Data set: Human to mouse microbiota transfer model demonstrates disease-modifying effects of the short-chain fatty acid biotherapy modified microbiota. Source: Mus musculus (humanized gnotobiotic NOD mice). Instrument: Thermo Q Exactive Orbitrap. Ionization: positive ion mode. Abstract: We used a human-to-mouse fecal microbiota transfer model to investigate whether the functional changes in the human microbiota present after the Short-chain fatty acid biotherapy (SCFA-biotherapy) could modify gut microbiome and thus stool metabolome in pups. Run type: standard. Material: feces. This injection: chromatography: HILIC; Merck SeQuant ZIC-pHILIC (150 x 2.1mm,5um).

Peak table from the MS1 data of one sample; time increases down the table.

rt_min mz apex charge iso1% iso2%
7.99 707.2047 3.5e5 - - -
7.99 120.0478 2.2e5 - - -
7.99 579.0943 2.1e5 - - -
7.99 225.1963 1.9e5 - - -
7.99 277.1800 1.7e5 - - -
8.00 545.0845 3.3e5 - - -
8.00 161.1288 2.9e5 - - -
8.00 151.0527 2.7e5 - - -
8.00 351.0209 2.4e5 - - -
8.02 729.1952 7.4e5 - - -
8.02 169.0633 6.2e5 - - -
8.02 336.0419 3.3e5 - - -
8.02 413.7909 1.6e5 - - -
8.04 146.0815 7.3e5 - - -
8.04 441.0108 6.0e5 - - -
8.04 600.4049 3.5e5 - - -
8.04 168.1244 3.1e5 - - -
8.04 154.0614 2.9e5 - - -
8.04 174.0550 2.3e5 - - -
8.05 168.0886 5.8e5 - - -
8.05 234.1335 2.3e5 - - -
8.05 177.0550 2.1e5 - - -
8.05 150.0747 2.1e5 - - -
8.05 144.1386 2.0e5 - - -
8.07 149.1173 1.8e5 - - -
8.07 610.1835 1.5e5 - - -
8.08 451.1827 6.7e5 - - -
8.08 174.1128 2.6e5 - - -
8.08 222.1489 2.4e5 - - -
8.08 379.2386 2.3e5 - - -
8.08 239.1066 1.8e5 - - -
8.08 148.0968 1.7e5 - - -
8.10 103.0503 7.1e5 - - -
8.10 706.1944 6.1e5 - - -
8.10 154.0866 1.4e5 - - -
8.10 244.1913 1.4e5 - - -
8.11 497.3381 2.8e5 - - -
8.11 156.1023 2.8e5 - - -
8.13 309.1446 5.7e5 - - -
8.13 206.1202 4.3e5 - - -
